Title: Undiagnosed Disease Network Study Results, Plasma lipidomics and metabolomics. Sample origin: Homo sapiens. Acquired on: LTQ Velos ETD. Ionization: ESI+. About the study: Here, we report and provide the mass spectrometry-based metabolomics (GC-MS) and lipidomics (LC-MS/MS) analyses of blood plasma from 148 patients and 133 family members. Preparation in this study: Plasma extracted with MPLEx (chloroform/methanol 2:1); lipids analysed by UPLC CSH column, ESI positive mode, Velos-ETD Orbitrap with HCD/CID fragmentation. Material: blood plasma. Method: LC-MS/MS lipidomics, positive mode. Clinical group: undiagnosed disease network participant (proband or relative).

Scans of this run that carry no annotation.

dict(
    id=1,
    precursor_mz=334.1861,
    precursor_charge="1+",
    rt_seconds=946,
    peaks={113.1066: 348, 115.1149: 270, 121.0856: 90, 141.1397: 63, 149.1239: 126, 153.1841: 77, 157.0056: 182, 167.2126: 60, 169.0771: 259, 171.1466: 205, 183.0546: 58, 195.1625: 64, 204.2176: 141, 215.1853: 205, 241.0211: 58, 274.1973: 119, 274.9054: 66, 289.9808: 71, 292.2097: 85, 299.1782: 198, 316.2703: 842, 317.1672: 999}
)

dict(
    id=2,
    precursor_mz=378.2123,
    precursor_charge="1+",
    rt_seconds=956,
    peaks={99.1227: 481, 109.1181: 72, 115.1406: 434, 123.0817: 279, 127.0989: 70, 141.1405: 178, 142.0917: 162, 155.1703: 75, 157.1173: 295, 231.2004: 113, 248.2566: 384, 318.2880: 152, 319.3473: 109, 320.3798: 67, 327.3718: 65, 332.2462: 148, 342.3116: 99, 343.2312: 148, 360.3028: 999, 361.2027: 738, 369.3633: 164, 369.9938: 85}
)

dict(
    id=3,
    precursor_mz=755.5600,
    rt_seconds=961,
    peaks={184.0735: 999, 185.0770: 123, 570.5472: 146, 638.4525: 53}
)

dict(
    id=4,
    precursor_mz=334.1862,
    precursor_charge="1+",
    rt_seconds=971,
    peaks={97.0780: 334, 109.1269: 159, 113.1282: 167, 115.0575: 196, 123.1521: 131, 139.0066: 108, 141.1242: 114, 142.9783: 109, 149.1236: 186, 157.1719: 238, 165.1672: 105, 167.1335: 143, 169.1681: 346, 171.1553: 378, 187.1785: 117, 215.1703: 200, 257.2119: 153, 274.2128: 169, 276.1859: 122, 299.2219: 211, 316.2182: 810, 317.2010: 999}
)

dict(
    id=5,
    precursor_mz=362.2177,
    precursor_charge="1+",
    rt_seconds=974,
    peaks={95.1178: 60, 97.0857: 100, 99.0657: 197, 101.0975: 119, 111.1513: 88, 113.1011: 132, 123.1401: 78, 132.1420: 44, 141.1041: 44, 157.1175: 129, 232.2287: 88, 243.2646: 50, 271.2612: 47, 285.1808: 57, 295.1941: 43, 299.2093: 52, 302.3566: 76, 303.2651: 89, 327.2355: 96, 343.3488: 62, 344.2955: 370, 345.1283: 999}
)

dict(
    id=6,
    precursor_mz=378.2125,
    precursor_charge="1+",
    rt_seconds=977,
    peaks={97.0989: 318, 99.0548: 646, 101.1372: 335, 111.0987: 267, 113.0435: 446, 115.0359: 679, 125.0837: 111, 141.0871: 207, 157.0343: 518, 158.9110: 102, 171.1572: 157, 248.1745: 280, 287.2306: 97, 304.3290: 107, 318.2216: 166, 319.3310: 170, 332.4055: 141, 342.2454: 186, 343.1100: 305, 359.7153: 163, 360.3608: 999, 361.2320: 550}
)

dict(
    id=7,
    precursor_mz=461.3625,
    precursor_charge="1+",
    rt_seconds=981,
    peaks={83.1007: 140, 85.0847: 495, 97.1241: 59, 99.1144: 482, 141.1125: 987, 149.0798: 69, 155.1369: 647, 255.2035: 33, 287.9574: 88, 289.1449: 999, 303.2103: 925, 307.2068: 436, 321.2213: 415, 401.2122: 85, 403.1718: 55, 405.3074: 59, 443.2990: 313, 444.3479: 141, 461.3658: 539}
)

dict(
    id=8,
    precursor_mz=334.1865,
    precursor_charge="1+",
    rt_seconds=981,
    peaks={95.0727: 122, 97.0237: 326, 101.0780: 219, 109.1239: 117, 111.0908: 126, 113.0749: 174, 115.0884: 222, 141.0738: 207, 149.1634: 115, 155.0683: 177, 167.1439: 98, 169.0139: 287, 171.1546: 345, 215.1422: 320, 225.0852: 98, 267.1042: 99, 274.1295: 150, 276.2209: 94, 298.9551: 265, 306.3154: 129, 316.1785: 821, 317.1165: 999}
)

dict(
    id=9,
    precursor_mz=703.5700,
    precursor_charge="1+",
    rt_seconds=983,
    peaks={184.0533: 999, 185.0499: 256, 186.0493: 79, 684.5488: 75, 685.5895: 118}
)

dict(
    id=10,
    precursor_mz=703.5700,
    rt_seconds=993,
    peaks={184.0781: 999, 185.0518: 264, 186.0590: 92, 684.5712: 48, 685.6043: 131}
)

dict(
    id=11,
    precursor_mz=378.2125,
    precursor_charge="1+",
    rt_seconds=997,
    peaks={97.0712: 261, 99.0801: 401, 111.1005: 266, 112.9756: 268, 115.1229: 414, 123.1126: 273, 131.0937: 90, 137.1505: 80, 141.1646: 204, 157.1191: 224, 159.0338: 95, 202.8611: 70, 248.1675: 214, 290.2316: 188, 302.1693: 79, 315.3777: 117, 318.2727: 229, 342.2761: 106, 343.1263: 133, 360.2280: 999, 361.2366: 568, 369.3590: 93}
)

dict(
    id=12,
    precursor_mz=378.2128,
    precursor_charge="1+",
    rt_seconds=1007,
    peaks={95.0211: 139, 99.0575: 447, 101.1251: 166, 109.0910: 95, 111.1121: 206, 113.1243: 328, 114.9515: 378, 123.1297: 260, 125.1118: 139, 127.1563: 88, 137.1223: 122, 139.1344: 129, 141.0712: 160, 155.1495: 92, 157.1504: 254, 159.1903: 147, 231.1423: 100, 248.2236: 297, 318.2518: 209, 343.2251: 137, 360.2790: 999, 361.1862: 492}
)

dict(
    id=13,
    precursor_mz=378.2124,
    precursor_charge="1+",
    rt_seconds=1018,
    peaks={85.1061: 77, 97.0911: 317, 99.1261: 426, 101.1405: 194, 111.1432: 209, 113.1192: 197, 115.1296: 428, 123.1430: 247, 125.1221: 68, 132.1760: 62, 137.1289: 141, 141.0739: 83, 142.1314: 67, 143.1292: 67, 157.0534: 335, 159.1068: 77, 248.1805: 151, 318.2022: 185, 319.2392: 63, 343.2141: 170, 360.2926: 999, 361.2661: 629}
)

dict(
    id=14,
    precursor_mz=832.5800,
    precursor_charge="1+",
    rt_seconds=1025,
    peaks={184.0495: 999, 185.0583: 247, 186.0530: 59, 355.0134: 42, 814.6897: 31, 815.7578: 56}
)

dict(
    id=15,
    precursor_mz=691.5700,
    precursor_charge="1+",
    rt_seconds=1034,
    peaks={184.0735: 999, 185.0770: 270, 186.0778: 110}
)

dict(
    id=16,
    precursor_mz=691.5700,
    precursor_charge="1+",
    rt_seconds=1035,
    peaks={184.0564: 999, 185.0643: 286, 186.0369: 107, 672.6385: 43, 673.5994: 122, 691.5604: 33}
)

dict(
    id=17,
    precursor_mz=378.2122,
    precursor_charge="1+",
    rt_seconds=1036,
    peaks={95.1309: 134, 97.0126: 498, 111.1290: 312, 113.0039: 287, 115.0824: 402, 123.1585: 215, 137.0829: 109, 142.1791: 144, 157.1888: 412, 185.2368: 107, 191.0823: 142, 231.1542: 108, 248.1230: 421, 317.7472: 144, 320.3134: 126, 327.2883: 76, 342.3300: 84, 343.2595: 161, 348.2195: 111, 360.3442: 999, 361.2965: 703, 363.2957: 77}
)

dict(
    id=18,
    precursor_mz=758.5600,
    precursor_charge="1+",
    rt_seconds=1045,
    peaks={184.0387: 999, 185.0205: 266, 186.0623: 63}
)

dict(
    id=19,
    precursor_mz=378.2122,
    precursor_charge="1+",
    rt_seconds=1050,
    peaks={95.1285: 82, 99.0364: 589, 101.1403: 222, 111.1356: 231, 113.1286: 381, 115.1170: 556, 123.1568: 138, 137.0307: 120, 139.1154: 67, 141.0353: 189, 155.1140: 73, 157.0537: 333, 159.0537: 85, 181.0928: 72, 230.9611: 70, 248.0465: 314, 318.2870: 260, 320.2979: 101, 342.3857: 138, 343.0992: 108, 360.2554: 999, 361.1499: 990}
)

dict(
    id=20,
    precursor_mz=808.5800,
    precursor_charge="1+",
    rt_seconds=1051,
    peaks={184.0980: 999, 185.0571: 172, 186.0214: 35}
)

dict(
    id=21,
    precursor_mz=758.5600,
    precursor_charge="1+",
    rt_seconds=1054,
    peaks={184.0731: 999, 185.0377: 209, 186.0403: 61}
)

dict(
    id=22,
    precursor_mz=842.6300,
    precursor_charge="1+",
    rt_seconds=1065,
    peaks={464.3600: 87, 502.4412: 120, 531.1821: 34, 600.3387: 121, 657.6708: 72, 659.5299: 90, 712.5612: 32, 721.4831: 35, 730.4665: 38, 755.4915: 45, 782.5313: 46, 783.6282: 172, 784.6342: 432, 793.8504: 91, 804.6794: 999, 805.7434: 534, 806.6372: 74, 807.6818: 59, 812.7771: 37, 814.0080: 51, 824.7852: 131, 825.6263: 143}
)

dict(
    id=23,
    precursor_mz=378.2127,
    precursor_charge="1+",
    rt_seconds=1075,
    peaks={97.1100: 369, 99.0464: 729, 111.1327: 370, 113.1054: 328, 115.0813: 556, 127.1520: 103, 139.1436: 118, 141.1247: 365, 142.1300: 129, 152.9990: 112, 155.1917: 109, 157.1053: 422, 183.1866: 106, 231.1445: 133, 248.1748: 386, 318.3055: 327, 321.2509: 105, 343.1765: 187, 359.6921: 246, 360.3022: 718, 361.2356: 999, 363.2525: 154}
)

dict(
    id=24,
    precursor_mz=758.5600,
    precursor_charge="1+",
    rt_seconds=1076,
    peaks={184.0444: 999, 185.0200: 240, 186.0146: 70, 758.5711: 71}
)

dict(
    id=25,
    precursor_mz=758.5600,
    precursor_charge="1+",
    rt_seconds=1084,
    peaks={184.0253: 999, 185.0399: 266, 186.0313: 76}
)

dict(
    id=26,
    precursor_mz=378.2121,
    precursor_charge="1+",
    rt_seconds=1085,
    peaks={89.0926: 141, 97.0353: 425, 99.1258: 668, 123.1270: 459, 125.0462: 154, 137.1212: 178, 141.1333: 448, 142.0825: 396, 151.1426: 154, 157.0690: 528, 191.1273: 236, 195.1986: 201, 196.1576: 156, 248.1318: 350, 262.2387: 138, 287.2966: 199, 318.2859: 292, 320.3366: 245, 342.1258: 393, 343.1989: 341, 360.3057: 999, 361.2387: 661}
)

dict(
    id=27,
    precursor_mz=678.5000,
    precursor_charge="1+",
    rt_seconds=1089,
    peaks={95.0853: 48, 109.1010: 41, 121.1009: 41, 123.1172: 33, 184.0737: 214, 209.1904: 31, 210.1942: 34, 535.4720: 118, 536.4770: 141, 537.4785: 999}
)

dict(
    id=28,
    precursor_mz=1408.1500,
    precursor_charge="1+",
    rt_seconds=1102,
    peaks={703.6796: 939, 704.5955: 999, 705.5573: 198, 717.5905: 38, 718.5973: 46, 886.0469: 52, 886.7269: 598, 887.6433: 832, 888.6117: 202}
)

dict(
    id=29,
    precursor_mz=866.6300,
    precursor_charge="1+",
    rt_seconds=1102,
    peaks={807.7366: 136, 808.6880: 999, 828.6910: 109, 829.7679: 40, 848.7612: 98}
)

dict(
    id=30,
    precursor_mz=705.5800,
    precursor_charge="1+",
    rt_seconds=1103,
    peaks={124.9999: 31, 184.0734: 999, 185.0770: 257, 186.0776: 103}
)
